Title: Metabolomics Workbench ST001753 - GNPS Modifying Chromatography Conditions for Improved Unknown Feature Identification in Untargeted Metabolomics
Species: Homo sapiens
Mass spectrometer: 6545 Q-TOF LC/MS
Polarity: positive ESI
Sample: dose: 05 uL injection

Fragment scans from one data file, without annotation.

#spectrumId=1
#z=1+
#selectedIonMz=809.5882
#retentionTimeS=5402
       MZ INTENSITY
 184.0738       100
 185.0770        14
 809.5892        84
//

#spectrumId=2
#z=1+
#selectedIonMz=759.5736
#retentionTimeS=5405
       MZ INTENSITY
 184.0733       100
 185.0758        14
 759.5724        66
//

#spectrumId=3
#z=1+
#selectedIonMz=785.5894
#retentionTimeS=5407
       MZ INTENSITY
 184.0739       100
 185.0768        14
 785.5896        79
//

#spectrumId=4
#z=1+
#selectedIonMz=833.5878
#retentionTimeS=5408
       MZ INTENSITY
 184.0732       100
 185.0762        14
 833.5870        83
//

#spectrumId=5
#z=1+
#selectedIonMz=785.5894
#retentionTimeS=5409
       MZ INTENSITY
 184.0738       100
 185.0769        13
 785.5892        80
//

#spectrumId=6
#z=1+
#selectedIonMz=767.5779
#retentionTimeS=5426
       MZ INTENSITY
 184.0731       100
 185.0764        12
 767.5764        50
//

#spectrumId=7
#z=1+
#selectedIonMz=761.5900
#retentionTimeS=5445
       MZ INTENSITY
 184.0739       100
 185.0769        14
 761.5909        71
//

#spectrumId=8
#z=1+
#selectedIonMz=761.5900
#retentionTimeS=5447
       MZ INTENSITY
 184.0738       100
 185.0771        13
 761.5891        70
//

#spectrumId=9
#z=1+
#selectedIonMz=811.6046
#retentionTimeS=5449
       MZ INTENSITY
 184.0736       100
 185.0765        15
 811.6057        94
//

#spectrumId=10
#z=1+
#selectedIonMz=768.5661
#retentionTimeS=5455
       MZ INTENSITY
 184.0735        34
 341.3046        10
 627.5347       100
 628.5369        12
//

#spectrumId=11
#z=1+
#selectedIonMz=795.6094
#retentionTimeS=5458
       MZ INTENSITY
 184.0734       100
 185.0765        14
 795.6085        78
//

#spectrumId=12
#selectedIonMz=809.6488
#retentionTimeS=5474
       MZ INTENSITY
 184.0733       100
 809.6520        21
//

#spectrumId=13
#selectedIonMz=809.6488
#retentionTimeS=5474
       MZ INTENSITY
 184.0732       100
 809.6525        20
//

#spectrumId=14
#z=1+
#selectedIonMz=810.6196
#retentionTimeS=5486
       MZ INTENSITY
 184.0731       100
 185.0768         8
//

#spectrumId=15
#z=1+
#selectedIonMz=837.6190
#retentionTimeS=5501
       MZ INTENSITY
 184.0729        99
 185.0765        11
 837.6179       100
//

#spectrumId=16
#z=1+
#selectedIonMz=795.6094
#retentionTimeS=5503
       MZ INTENSITY
 184.0732       100
 185.0765         7
 795.6066        55
//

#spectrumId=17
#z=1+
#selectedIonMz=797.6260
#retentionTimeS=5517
       MZ INTENSITY
 184.0734       100
 185.0766        12
 797.6251        77
//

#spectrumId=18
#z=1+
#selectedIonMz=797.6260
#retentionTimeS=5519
       MZ INTENSITY
 184.0729       100
 185.0761        14
 797.6238        68
//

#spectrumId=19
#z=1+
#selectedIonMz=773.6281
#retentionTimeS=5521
       MZ INTENSITY
 184.0730       100
 185.0768        12
 773.6243        54
//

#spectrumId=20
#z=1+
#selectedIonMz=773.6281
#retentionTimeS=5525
       MZ INTENSITY
 184.0731       100
 185.0767        13
 773.6254        47
//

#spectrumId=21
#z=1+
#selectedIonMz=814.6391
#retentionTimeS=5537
       MZ INTENSITY
 184.0735       100
 185.0767         7
 814.6323        65
//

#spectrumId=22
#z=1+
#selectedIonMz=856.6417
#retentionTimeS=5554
       MZ INTENSITY
 184.0731        80
 856.6400       100
//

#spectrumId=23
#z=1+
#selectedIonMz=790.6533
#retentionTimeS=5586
       MZ INTENSITY
 184.0730       100
 185.0761        22
 186.0787        13
//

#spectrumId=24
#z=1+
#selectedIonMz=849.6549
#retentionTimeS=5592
       MZ INTENSITY
 184.0732       100
 185.0760        12
 849.6535        84
//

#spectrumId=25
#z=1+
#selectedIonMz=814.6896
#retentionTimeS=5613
       MZ INTENSITY
 184.0731       100
 185.0762        12
 814.6873        35
//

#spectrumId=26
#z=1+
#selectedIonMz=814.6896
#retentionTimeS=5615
       MZ INTENSITY
 184.0736       100
 185.0766        14
 814.6869        38
//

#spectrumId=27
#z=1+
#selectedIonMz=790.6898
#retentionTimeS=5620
       MZ INTENSITY
 184.0731       100
 185.0765        16
 790.6859        32
//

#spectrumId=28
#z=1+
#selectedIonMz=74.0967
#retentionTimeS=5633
       MZ INTENSITY
  44.0502        14
  46.0655       100
  74.0972        18
//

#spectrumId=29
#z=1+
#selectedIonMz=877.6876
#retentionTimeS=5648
       MZ INTENSITY
 184.0731        87
 185.0764        10
 877.6850       100
//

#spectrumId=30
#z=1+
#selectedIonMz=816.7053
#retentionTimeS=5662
       MZ INTENSITY
 184.0734       100
 185.0768        14
 816.7018        39
//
